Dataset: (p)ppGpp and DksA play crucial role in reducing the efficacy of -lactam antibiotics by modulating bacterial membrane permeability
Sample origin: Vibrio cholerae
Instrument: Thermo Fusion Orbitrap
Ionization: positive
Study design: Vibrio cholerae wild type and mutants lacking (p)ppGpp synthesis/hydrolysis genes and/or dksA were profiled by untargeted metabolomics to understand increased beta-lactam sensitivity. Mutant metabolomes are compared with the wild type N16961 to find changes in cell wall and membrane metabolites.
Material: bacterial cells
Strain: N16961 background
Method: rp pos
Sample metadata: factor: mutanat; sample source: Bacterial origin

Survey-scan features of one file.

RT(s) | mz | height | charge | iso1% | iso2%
761 | 129.0544 | 5.9e3 | - | - | -
761 | 235.1905 | 5.3e3 | - | - | -
761 | 131.9505 | 4.6e3 | - | - | -
761 | 247.1121 | 3.7e3 | - | - | -
763 | 172.9788 | 6.5e3 | - | - | -
763 | 238.0790 | 6.4e3 | - | - | -
763 | 104.0707 | 5.4e3 | - | - | -
763 | 242.2196 | 4.6e3 | - | - | -
763 | 237.1461 | 4.0e3 | - | - | -
763 | 145.0860 | 3.7e3 | - | - | -
765 | 207.1591 | 5.1e3 | - | - | -
765 | 280.0967 | 5.1e3 | - | - | -
765 | 220.1778 | 4.6e3 | - | - | -
765 | 139.0503 | 4.4e3 | - | - | -
765 | 115.0867 | 3.7e3 | - | - | -
765 | 218.1832 | 3.0e3 | - | - | -
766 | 185.0805 | 5.4e3 | - | - | -
766 | 117.1023 | 4.9e3 | - | - | -
766 | 143.0816 | 4.7e3 | - | - | -
766 | 199.9845 | 4.6e3 | - | - | -
766 | 133.9661 | 3.7e3 | - | - | -
768 | 148.9757 | 2.6e4 | - | - | -
768 | 234.9462 | 6.8e3 | - | - | -
768 | 187.0965 | 4.6e3 | - | - | -
770 | 163.1482 | 5.7e3 | - | - | -
770 | 173.9848 | 4.6e3 | - | - | -
772 | 428.3817 | 5.2e3 | - | - | -
772 | 152.0165 | 3.9e3 | - | - | -
774 | 223.0966 | 5.1e3 | - | - | -
774 | 167.0684 | 4.2e3 | - | - | -
777 | 172.1414 | 4.4e3 | - | - | -
777 | 247.2057 | 3.8e3 | - | - | -
777 | 102.0093 | 3.2e3 | - | - | -
779 | 262.9830 | 6.3e3 | - | - | -
779 | 145.0860 | 5.6e3 | - | - | -
779 | 151.0068 | 4.7e3 | - | - | -
779 | 279.2724 | 4.6e3 | - | - | -
779 | 179.1061 | 4.0e3 | - | - | -
779 | 112.0758 | 3.9e3 | - | - | -
779 | 110.0601 | 2.9e3 | - | - | -
781 | 115.0382 | 4.9e3 | - | - | -
781 | 105.0398 | 4.4e3 | - | - | -
782 | 162.9914 | 3.8e4 | - | - | -
782 | 179.1060 | 4.7e3 | - | - | -
784 | 167.1066 | 1.5e4 | - | - | -
786 | 360.3190 | 5.1e3 | - | - | -
786 | 231.0112 | 4.0e3 | - | - | -
788 | 148.9758 | 2.9e4 | - | - | -
788 | 141.0547 | 4.6e3 | - | - | -
790 | 199.0951 | 4.7e3 | - | - | -
790 | 113.0235 | 3.2e3 | - | - | -
791 | 129.0547 | 8.0e3 | - | - | -
791 | 118.0945 | 3.1e3 | - | - | -
793 | 162.9914 | 3.7e4 | - | - | -
793 | 171.1016 | 7.3e3 | - | - | -
793 | 520.1392 | 6.9e3 | - | - | -
793 | 215.2007 | 3.5e3 | - | - | -
795 | 165.0910 | 2.4e4 | - | - | -
795 | 183.1015 | 1.0e4 | - | - | -
795 | 164.9777 | 6.1e3 | - | - | -
797 | 85.0285 | 4.6e3 | - | - | -
797 | 322.9929 | 4.2e3 | - | - | -
799 | 160.0969 | 4.7e3 | - | - | -
799 | 251.2371 | 4.5e3 | - | - | -
799 | 104.0344 | 4.1e3 | - | - | -
800 | 148.9758 | 2.8e4 | - | - | -
800 | 173.0808 | 4.4e3 | - | - | -
800 | 236.2090 | 4.4e3 | - | - | -
800 | 253.1801 | 4.1e3 | - | - | -
802 | 115.0867 | 4.7e3 | - | - | -
802 | 119.0704 | 4.4e3 | - | - | -
802 | 95.0605 | 3.8e3 | - | - | -
802 | 142.1672 | 3.7e3 | - | - | -
802 | 369.3517 | 3.6e3 | - | - | -
804 | 115.0386 | 6.8e3 | - | - | -
804 | 158.0812 | 4.4e3 | - | - | -
806 | 207.2108 | 5.1e3 | - | - | -
806 | 179.1063 | 5.1e3 | - | - | -
806 | 431.0684 | 4.1e3 | - | - | -
806 | 267.1956 | 4.1e3 | - | - | -
806 | 185.0809 | 3.8e3 | - | - | -
808 | 175.1482 | 4.2e3 | - | - | -
808 | 175.1114 | 3.9e3 | - | - | -
809 | 239.2370 | 5.3e3 | - | - | -
809 | 239.0762 | 4.5e3 | - | - | -
809 | 143.9591 | 4.3e3 | - | - | -
809 | 464.1305 | 4.2e3 | - | - | -
809 | 127.9795 | 4.0e3 | - | - | -
809 | 166.0944 | 4.0e3 | - | - | -
809 | 110.0602 | 3.6e3 | - | - | -
811 | 293.2882 | 4.0e3 | - | - | -
813 | 449.1217 | 5.9e3 | - | - | -
813 | 194.1621 | 4.6e3 | - | - | -
813 | 152.0166 | 4.5e3 | - | - | -
815 | 250.2014 | 4.2e3 | - | - | -
815 | 393.2977 | 4.0e3 | - | - | -
815 | 189.1122 | 4.0e3 | - | - | -
815 | 144.1101 | 3.5e3 | - | - | -
815 | 174.0761 | 3.1e3 | - | - | -
816 | 115.0390 | 9.2e3 | - | - | -
